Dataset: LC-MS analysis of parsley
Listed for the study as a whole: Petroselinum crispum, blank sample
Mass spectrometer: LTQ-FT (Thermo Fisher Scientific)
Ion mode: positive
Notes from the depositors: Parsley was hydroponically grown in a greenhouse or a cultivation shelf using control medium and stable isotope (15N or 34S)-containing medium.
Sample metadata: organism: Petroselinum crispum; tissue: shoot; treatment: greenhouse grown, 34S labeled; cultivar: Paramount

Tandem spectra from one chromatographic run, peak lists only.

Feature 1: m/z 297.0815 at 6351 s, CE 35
164.9073: 2
174.8141: 2
185.0661: 3
186.9271: 3
195.0299: 2
200.1070: 1
200.8514: 4
204.9125: 1
206.7896: 1
207.8572: 1
209.1114: 3
210.9940: 2
229.2916: 2
232.9247: 1
235.2214: 2
236.9126: 10
240.9962: 2
252.8904: 6
253.7646: 3
254.8652: 3
255.8258: 8
269.0655: 3
278.9647: 16
280.9963: 100
283.7144: 4
291.7339: 2

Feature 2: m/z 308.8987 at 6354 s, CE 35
95.1122: 3
109.1228: 3
119.0146: 2
126.9301: 4
141.9670: 3
146.0119: 16
161.0878: 2
171.0000: 3
199.0687: 4
200.2355: 3
217.2466: 1
219.1298: 2
226.0547: 2
234.0002: 2
237.2991: 2
239.2695: 1
245.2474: 4
246.7491: 1
247.9025: 2
249.1344: 6
250.1893: 7
250.9762: 3
252.0722: 10
261.1957: 3
262.2440: 1
263.0182: 14
264.9395: 28
268.0783: 8
269.8988: 2
281.0829: 7
290.7828: 100
292.8993: 1
294.0627: 17
300.1028: 2

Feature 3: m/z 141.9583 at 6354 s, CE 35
97.8565: 100
113.8346: 7

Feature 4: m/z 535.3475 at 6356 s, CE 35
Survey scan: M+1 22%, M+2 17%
244.0678: 1
265.2220: 2
267.1902: 10
281.1288: 47
298.2583: 2
299.2606: 1
322.1104: 3
345.7706: 1
407.7103: 2
445.0610: 2
460.8586: 2
461.6953: 2
476.8356: 4
488.8679: 4
490.4718: 8
491.8171: 4
493.7292: 8
494.7728: 3
507.0139: 1
514.7501: 1
517.3132: 3
518.1891: 4
519.2228: 100
521.0824: 3
526.5387: 3
527.8948: 9

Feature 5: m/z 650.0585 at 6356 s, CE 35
567.8741: 28
576.3784: 40
591.1142: 75
591.9728: 70
606.3534: 100
609.5427: 40
626.5153: 62
630.3085: 86
631.7280: 20
636.1859: 58
640.9293: 23
642.4277: 73

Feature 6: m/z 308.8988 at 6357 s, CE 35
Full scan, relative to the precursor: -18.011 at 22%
127.0040: 7
139.0281: 3
145.9178: 3
146.9555: 6
156.9484: 4
161.0650: 2
165.0719: 5
178.9662: 3
194.9693: 3
207.2399: 3
210.1760: 4
235.0273: 2
240.0907: 3
243.1298: 2
247.0048: 3
248.8715: 10
250.0277: 2
253.2471: 3
261.9862: 7
262.8560: 7
264.9700: 60
265.9998: 4
267.0780: 5
268.0078: 2
277.3157: 13
282.2233: 6
282.9888: 2
285.7540: 5
290.3052: 9
291.0330: 100
292.1794: 2
292.9816: 6
294.0248: 21
297.0172: 5
300.1381: 19
304.1826: 2

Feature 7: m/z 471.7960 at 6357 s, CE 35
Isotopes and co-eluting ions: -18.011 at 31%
172.9046: 10
204.8886: 12
208.0538: 26
209.0523: 21
232.8903: 40
304.2584: 21
308.9655: 25
325.8545: 34
343.4068: 21
359.1096: 13
365.4216: 20
372.2079: 11
381.8240: 23
392.8760: 16
397.0768: 36
398.0733: 63
408.7487: 20
412.0313: 31
413.0618: 100
419.1549: 30
424.9813: 21
426.4825: 19
429.1695: 41
430.1286: 95
430.8606: 29
435.9276: 49
441.3754: 20
444.8597: 55
447.8372: 36
448.8506: 42
449.5352: 24
450.8077: 34
453.0078: 24
453.9003: 74
462.8490: 15
463.8210: 28

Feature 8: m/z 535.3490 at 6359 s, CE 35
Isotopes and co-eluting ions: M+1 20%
257.2961: 1
266.8912: 5
281.0961: 27
284.7255: 2
287.2729: 2
298.9590: 3
345.2438: 2
349.0443: 1
364.0942: 3
393.0308: 2
401.7763: 1
425.1144: 1
434.8390: 2
445.9491: 2
472.0322: 2
474.9688: 1
476.8393: 14
489.5750: 1
491.8984: 2
504.2151: 3
506.0515: 1
510.1465: 2
512.3591: 2
513.9930: 3
516.6247: 6
519.2515: 100
520.5816: 1
525.6509: 1
526.5172: 3
529.0286: 1

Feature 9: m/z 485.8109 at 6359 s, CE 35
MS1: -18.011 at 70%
215.0909: 26
246.9504: 11
291.7003: 25
309.1182: 10
346.0606: 24
380.0424: 18
384.3034: 22
396.0203: 17
412.0276: 35
424.4978: 43
426.2165: 29
439.9008: 35
441.7040: 10
444.4214: 100
445.0600: 25
462.3782: 17
466.7924: 16
468.2210: 18
471.0269: 82
474.3203: 15
479.9079: 37

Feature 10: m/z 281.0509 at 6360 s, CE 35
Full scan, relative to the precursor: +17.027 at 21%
249.0367: 7
262.9289: 9
264.9895: 100
266.0008: 1
267.0757: 1

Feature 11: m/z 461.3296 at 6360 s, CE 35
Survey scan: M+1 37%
150.9503: 8
190.7701: 6
193.0314: 70
195.1139: 11
207.0685: 100
209.1616: 11
225.0522: 17
234.0127: 8
286.1601: 4
317.1513: 9
332.9641: 5
349.0596: 14
378.7588: 4
381.0808: 9
386.9313: 10
390.2805: 7
400.7560: 4
402.9330: 5
415.3101: 3
416.7184: 5
433.8393: 13
446.9198: 11
449.9265: 11
452.2727: 10

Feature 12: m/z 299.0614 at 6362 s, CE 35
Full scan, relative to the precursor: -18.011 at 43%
123.0949: 12
135.1282: 6
167.0119: 4
171.1536: 8
178.9291: 21
188.2291: 5
190.8063: 8
210.9738: 11
212.9342: 4
226.8549: 5
228.9897: 4
238.8444: 51
252.8352: 12
255.0060: 17
255.8478: 8
256.8630: 6
257.8971: 12
266.0109: 4
268.0119: 10
269.1447: 3
270.2774: 28
271.1283: 13
272.8344: 6
278.7039: 6
281.1960: 100
283.0719: 36
284.6838: 6
290.0370: 8
291.7466: 6
296.9718: 8

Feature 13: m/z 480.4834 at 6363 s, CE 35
313.1835: 9
318.9680: 38
344.8739: 6
375.8717: 14
389.9885: 100
390.7200: 13
392.0711: 12
418.7772: 29
421.0042: 42
421.8126: 15
423.0848: 9
434.8700: 50
435.8059: 17
442.8295: 7
443.8390: 21
451.9864: 16
453.2092: 18
461.9187: 11
462.6971: 61
463.8731: 6

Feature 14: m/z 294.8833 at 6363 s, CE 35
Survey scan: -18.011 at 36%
153.1889: 4
184.1000: 1
189.8761: 4
197.9447: 4
199.8788: 2
207.0132: 10
208.9799: 1
210.9058: 3
221.1886: 1
240.0325: 3
248.8986: 2
250.1230: 6
251.0243: 47
253.1691: 1
253.8242: 2
259.3221: 2
269.1590: 2
276.8808: 100
282.9849: 4
285.2509: 6

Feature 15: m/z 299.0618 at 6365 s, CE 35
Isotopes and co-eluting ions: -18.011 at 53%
124.9568: 5
164.0098: 20
183.2047: 15
184.9542: 20
209.1353: 19
229.1264: 13
239.0850: 25
255.0344: 56
258.0266: 5
268.8551: 8
270.8928: 32
280.8810: 100
283.1059: 68
284.2769: 20
285.1561: 17
290.2957: 16

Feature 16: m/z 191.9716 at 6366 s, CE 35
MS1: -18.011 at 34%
83.8929: 21
93.9633: 1
130.9951: 1
135.0993: 2
136.0470: 1
146.0887: 3
147.1838: 1
148.0886: 2
149.8994: 11
150.8982: 1
163.9830: 12
169.1165: 3
173.8436: 100
175.9247: 2
176.9752: 12

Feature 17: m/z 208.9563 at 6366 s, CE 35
147.0457: 2
149.1151: 2
163.0193: 1
165.0548: 2
167.9044: 2
177.1030: 4
180.8923: 1
182.9292: 1
190.9546: 100
191.9064: 2
193.0060: 17
194.1386: 2

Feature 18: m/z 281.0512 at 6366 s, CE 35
249.0972: 6
262.9469: 8
265.0195: 100
266.0898: 2

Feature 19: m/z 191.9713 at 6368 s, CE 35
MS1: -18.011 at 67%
84.0040: 16
117.9733: 1
119.0807: 2
120.9113: 1
121.9621: 2
123.1473: 1
132.8940: 2
135.1735: 2
136.0590: 3
148.9843: 4
149.8406: 11
163.0702: 4
163.9604: 9
168.9004: 2
173.8448: 100
175.8921: 3
176.9255: 8

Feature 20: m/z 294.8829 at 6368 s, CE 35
165.0067: 2
197.9804: 3
199.9393: 1
207.1659: 4
216.0761: 1
224.1017: 1
230.0753: 6
234.0067: 3
235.0743: 3
250.0636: 2
251.0276: 27
251.8206: 2
252.7210: 3
259.0578: 1
264.7914: 2
266.7962: 2
271.9650: 3
276.8333: 100
285.9069: 13

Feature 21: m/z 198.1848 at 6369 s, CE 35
66.9901: 15
68.9798: 20
78.9996: 18
80.9541: 42
82.9742: 68
92.9329: 24
97.0047: 75
97.8841: 6
100.0451: 19
105.9830: 3
106.9373: 42
111.1191: 33
113.9170: 16
121.0706: 21
125.0613: 7
128.0607: 13
129.9387: 4
135.0424: 6
135.9276: 5
137.1279: 4
138.0254: 12
139.0606: 4
141.9325: 35
153.9732: 38
155.0140: 3
156.1007: 45
156.9897: 100
162.9133: 12
167.9089: 8
169.9700: 83
171.8555: 9
177.1264: 8
180.0249: 67
183.0483: 3

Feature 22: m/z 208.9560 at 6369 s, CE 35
165.0709: 2
167.0106: 2
181.1077: 3
188.0692: 1
190.9176: 100
192.9210: 15
194.0179: 3

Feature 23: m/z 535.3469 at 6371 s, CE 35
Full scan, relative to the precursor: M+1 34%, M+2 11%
241.9179: 3
250.1368: 3
266.3350: 3
268.1587: 9
281.0209: 19
282.1448: 68
361.7856: 5
377.8370: 5
404.0850: 4
431.3218: 7
433.8561: 6
446.1019: 6
446.8936: 4
457.9924: 8
462.7664: 15
464.6999: 8
476.6583: 11
477.8994: 29
479.1854: 3
480.3619: 2
489.7512: 4
492.8577: 38
494.2029: 6
503.1793: 4
507.5677: 3
508.6558: 7
518.4022: 10
520.2880: 100
527.1668: 22

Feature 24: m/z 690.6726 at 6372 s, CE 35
492.1771: 85
584.5541: 49
649.5326: 36
661.1425: 100
672.7820: 56

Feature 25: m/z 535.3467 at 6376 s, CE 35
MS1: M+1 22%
265.0839: 11
281.2038: 6
282.1371: 13
284.2370: 10
297.9266: 10
311.8801: 12
361.0779: 15
445.8828: 6
462.9202: 12
463.5673: 12
477.3848: 10
492.7711: 17
500.3206: 14
518.4083: 44
520.3566: 100

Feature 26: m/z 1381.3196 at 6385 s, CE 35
1213.3684: 100
1280.2090: 48

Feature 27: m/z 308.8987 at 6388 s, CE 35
122.9440: 2
126.9895: 4
144.0558: 1
168.0575: 3
168.9237: 2
184.9577: 2
187.1084: 3
222.7436: 2
237.8233: 3
249.1013: 5
250.1230: 8
251.0880: 6
251.8995: 3
263.0154: 9
265.0753: 13
266.7736: 1
274.1058: 2
277.2315: 2
278.2672: 9
278.8935: 2
280.0905: 3
285.8714: 5
288.3230: 7
290.8615: 100
293.9124: 2
295.3487: 12
299.3181: 11
299.9651: 5

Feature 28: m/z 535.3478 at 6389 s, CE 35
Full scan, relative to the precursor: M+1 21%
255.1423: 3
265.3208: 4
267.2715: 4
281.0209: 68
284.8740: 3
299.1006: 4
421.9469: 6
429.8221: 5
434.8962: 10
435.7498: 7
445.9034: 3
460.8918: 7
462.7527: 4
466.2664: 7
473.4591: 4
475.6819: 3
476.7807: 25
488.5788: 4
490.7239: 14
491.7950: 19
493.8654: 9
499.8384: 10
503.3663: 5
507.8179: 3
518.7016: 40
519.4051: 100
521.3156: 4

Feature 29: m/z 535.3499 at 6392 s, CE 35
248.7884: 1
265.1159: 2
267.1658: 9
281.1239: 32
369.6886: 2
403.9109: 4
445.9701: 2
448.8912: 4
451.3279: 2
460.4698: 3
462.1149: 2
473.8369: 3
476.8650: 15
479.5807: 2
490.8166: 2
491.8037: 1
492.7797: 3
494.6684: 5
499.4651: 2
505.2551: 3
517.7776: 3
519.2916: 100
520.6791: 2
522.3884: 3
526.5529: 8

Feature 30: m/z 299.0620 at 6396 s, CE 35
120.8711: 11
157.8590: 15
225.8075: 12
238.9749: 60
252.0291: 9
252.8759: 48
253.9528: 14
256.7896: 8
257.8954: 13
263.1769: 29
269.2957: 23
271.2413: 10
273.8658: 12
276.8818: 31
281.0150: 100
281.9637: 11
285.2217: 17
287.3110: 14
290.2923: 18

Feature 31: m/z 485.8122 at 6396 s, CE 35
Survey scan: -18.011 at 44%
355.2005: 26
385.7847: 28
390.7375: 30
405.9352: 79
411.1327: 29
420.4400: 39
427.1789: 62
432.7426: 39
441.7867: 100
445.0122: 36
453.9071: 40
457.0997: 87
470.9165: 28

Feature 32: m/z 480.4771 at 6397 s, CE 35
297.9721: 3
318.8319: 5
376.0310: 15
389.8842: 93
390.8321: 18
391.8193: 4
394.0298: 5
397.8571: 15
413.0438: 12
418.7338: 6
420.8422: 55
428.0151: 14
434.3287: 13
435.1662: 100
436.1532: 39
436.8970: 7
438.0094: 5
439.9234: 5
442.8130: 4
448.9698: 4
450.7726: 17
452.7256: 11
454.3069: 10
458.3195: 11
459.3328: 10
462.2057: 16
464.8771: 4
471.3381: 14

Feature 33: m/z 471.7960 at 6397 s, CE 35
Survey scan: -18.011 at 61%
233.0681: 92
344.1307: 36
383.9165: 85
385.8194: 37
391.6768: 22
393.0749: 49
398.0147: 28
401.9149: 32
404.0219: 40
409.8509: 26
411.2761: 54
426.1726: 77
428.0304: 15
430.8091: 40
441.7736: 58
443.9681: 24
450.9133: 22
453.5411: 93
454.5497: 22
457.0234: 100
466.2586: 77

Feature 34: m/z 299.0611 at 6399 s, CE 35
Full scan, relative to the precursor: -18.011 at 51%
184.8535: 42
227.2145: 45
229.1045: 48
239.0995: 45
257.8816: 100
261.9665: 65
270.9636: 30
281.0234: 98
283.0454: 100
284.1639: 45

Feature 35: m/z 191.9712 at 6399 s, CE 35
148.3151: 100

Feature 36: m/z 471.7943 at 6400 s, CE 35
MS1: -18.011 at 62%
244.1480: 100
350.1928: 42
389.9542: 80
391.9621: 96
399.1085: 28
410.0797: 27
413.6638: 60
425.7298: 46
427.1200: 29
435.7034: 27
453.9488: 36
462.4768: 31

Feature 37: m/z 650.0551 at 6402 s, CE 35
473.5609: 22
576.8040: 48
591.4964: 100
605.4000: 28
621.4146: 31
622.7480: 57
632.2775: 26

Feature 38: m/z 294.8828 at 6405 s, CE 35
150.0602: 5
180.0032: 3
200.0751: 3
207.0657: 8
232.9164: 8
234.0370: 5
249.0900: 2
251.1312: 35
253.9598: 5
255.0513: 2
262.8780: 2
267.2657: 3
276.7847: 100
279.9713: 2
286.1835: 7

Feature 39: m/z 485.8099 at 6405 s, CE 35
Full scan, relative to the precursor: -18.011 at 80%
444.1859: 19
449.7557: 100
457.3861: 19
468.4921: 54

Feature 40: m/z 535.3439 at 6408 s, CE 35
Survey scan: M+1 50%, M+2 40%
267.0195: 17
281.1749: 53
298.9362: 2
418.9446: 2
419.7526: 2
429.4956: 5
460.8829: 6
461.8306: 11
473.7058: 1
476.2778: 9
476.8860: 17
481.5557: 2
488.6801: 8
489.9193: 2
490.7520: 4
491.9067: 8
492.7684: 3
494.9342: 3
507.0842: 2
507.8722: 2
508.5684: 1
509.9434: 2
511.4987: 7
512.7979: 3
514.0450: 1
516.7794: 4
519.3162: 100
522.8068: 3
525.7328: 3

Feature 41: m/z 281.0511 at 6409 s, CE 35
249.0956: 10
262.8608: 12
265.0827: 100
266.1069: 9
267.0445: 1

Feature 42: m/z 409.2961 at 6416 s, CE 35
165.1944: 11
195.1433: 7
207.9255: 6
307.8020: 5
318.8132: 100
319.9081: 5
324.6526: 5
335.2375: 3
345.1023: 9
346.9748: 5
348.9938: 17
350.8521: 15
351.9089: 9
362.8786: 3
365.8216: 5
380.0184: 4
381.0733: 10
381.8504: 5
387.0320: 7
390.9416: 10
391.8006: 4
392.7409: 8
394.6839: 5
395.6839: 8
400.6814: 7

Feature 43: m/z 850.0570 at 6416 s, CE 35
658.7473: 58
721.7275: 31
777.0475: 100
804.5803: 29
819.8933: 72
